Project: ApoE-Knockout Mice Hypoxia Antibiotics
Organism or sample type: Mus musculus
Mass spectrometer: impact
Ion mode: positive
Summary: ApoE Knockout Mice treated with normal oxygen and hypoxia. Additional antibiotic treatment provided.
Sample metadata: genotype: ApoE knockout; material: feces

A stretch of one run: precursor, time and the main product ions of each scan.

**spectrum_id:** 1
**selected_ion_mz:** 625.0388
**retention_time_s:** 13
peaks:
622.029,"1000"
623.031,"336"
540.005,"153"
477.989,"72"
558.016,"64"
393.971,"54"
455.986,"49"
541.008,"42"
475.993,"41"
413.975,"37"
331.953,"27"
415.972,"26"
351.960,"25"
289.943,"23"
$$$$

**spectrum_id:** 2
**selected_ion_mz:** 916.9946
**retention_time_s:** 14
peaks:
204.086,"1000"
366.138,"513"
274.092,"442"
168.065,"358"
186.075,"354"
138.054,"331"
292.098,"258"
528.192,"243"
126.054,"182"
367.141,"168"
169.068,"158"
167.033,"130"
328.115,"94"
290.082,"92"
$$$$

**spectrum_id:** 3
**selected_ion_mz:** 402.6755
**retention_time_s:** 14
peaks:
155.009,"1000"
98.984,"704"
234.974,"146"
136.999,"102"
291.003,"70"
156.014,"68"
216.963,"68"
125.003,"63"
241.111,"63"
335.102,"58"
118.036,"56"
100.992,"53"
195.991,"53"
126.052,"51"
$$$$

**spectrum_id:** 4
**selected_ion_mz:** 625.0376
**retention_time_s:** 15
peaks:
622.028,"1000"
623.031,"397"
540.006,"243"
541.012,"99"
477.989,"92"
393.970,"82"
475.989,"74"
289.942,"70"
558.017,"62"
329.960,"47"
413.976,"46"
274.932,"45"
269.934,"38"
331.953,"38"
$$$$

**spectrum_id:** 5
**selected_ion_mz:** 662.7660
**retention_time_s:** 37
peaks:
274.092,"1000"
167.032,"487"
126.054,"278"
186.076,"269"
197.044,"264"
292.101,"259"
204.086,"256"
189.122,"229"
214.071,"217"
377.201,"213"
138.055,"208"
121.027,"203"
270.144,"203"
256.081,"193"
$$$$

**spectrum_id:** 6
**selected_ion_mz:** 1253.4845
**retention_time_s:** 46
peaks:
204.086,"1000"
274.092,"946"
292.101,"689"
495.180,"459"
306.165,"454"
186.075,"308"
800.340,"247"
657.234,"233"
509.242,"186"
366.138,"171"
801.345,"154"
1253.490,"151"
189.086,"144"
275.093,"139"
$$$$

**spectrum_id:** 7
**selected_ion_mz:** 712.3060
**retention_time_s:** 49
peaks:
274.093,"1000"
679.362,"800"
476.283,"506"
167.033,"455"
197.045,"354"
204.085,"267"
292.101,"260"
680.365,"253"
256.080,"202"
121.028,"159"
186.075,"153"
477.284,"146"
196.060,"144"
232.080,"140"
$$$$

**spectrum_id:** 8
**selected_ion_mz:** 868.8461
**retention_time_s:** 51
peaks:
274.091,"1000"
789.363,"310"
292.102,"305"
204.085,"277"
573.250,"235"
197.044,"184"
555.241,"184"
275.094,"165"
167.033,"161"
217.116,"144"
199.108,"126"
186.075,"124"
215.057,"124"
603.296,"121"
$$$$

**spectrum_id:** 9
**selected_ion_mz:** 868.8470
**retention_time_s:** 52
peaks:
274.091,"1000"
292.102,"310"
789.362,"303"
204.088,"248"
573.251,"242"
167.033,"223"
555.239,"186"
197.043,"172"
217.119,"156"
603.299,"150"
275.096,"147"
215.055,"131"
790.362,"129"
186.075,"112"
$$$$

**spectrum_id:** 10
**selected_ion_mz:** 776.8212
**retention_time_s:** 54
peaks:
274.091,"1000"
605.315,"339"
292.101,"298"
204.086,"286"
167.032,"256"
126.056,"214"
197.043,"213"
179.033,"189"
186.076,"186"
399.183,"186"
516.264,"183"
275.094,"154"
606.310,"143"
417.199,"133"
$$$$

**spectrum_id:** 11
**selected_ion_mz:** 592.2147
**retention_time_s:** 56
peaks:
274.092,"1000"
292.103,"370"
167.034,"320"
204.086,"302"
233.147,"297"
121.028,"289"
138.053,"264"
197.044,"264"
166.050,"250"
179.028,"229"
186.074,"218"
126.053,"206"
144.063,"195"
515.691,"175"
$$$$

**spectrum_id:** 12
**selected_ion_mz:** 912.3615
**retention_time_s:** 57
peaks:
274.092,"1000"
660.285,"332"
292.102,"326"
876.391,"309"
197.044,"197"
167.033,"191"
204.086,"183"
642.276,"145"
256.082,"135"
275.095,"127"
877.399,"123"
217.117,"111"
661.285,"106"
624.267,"101"
$$$$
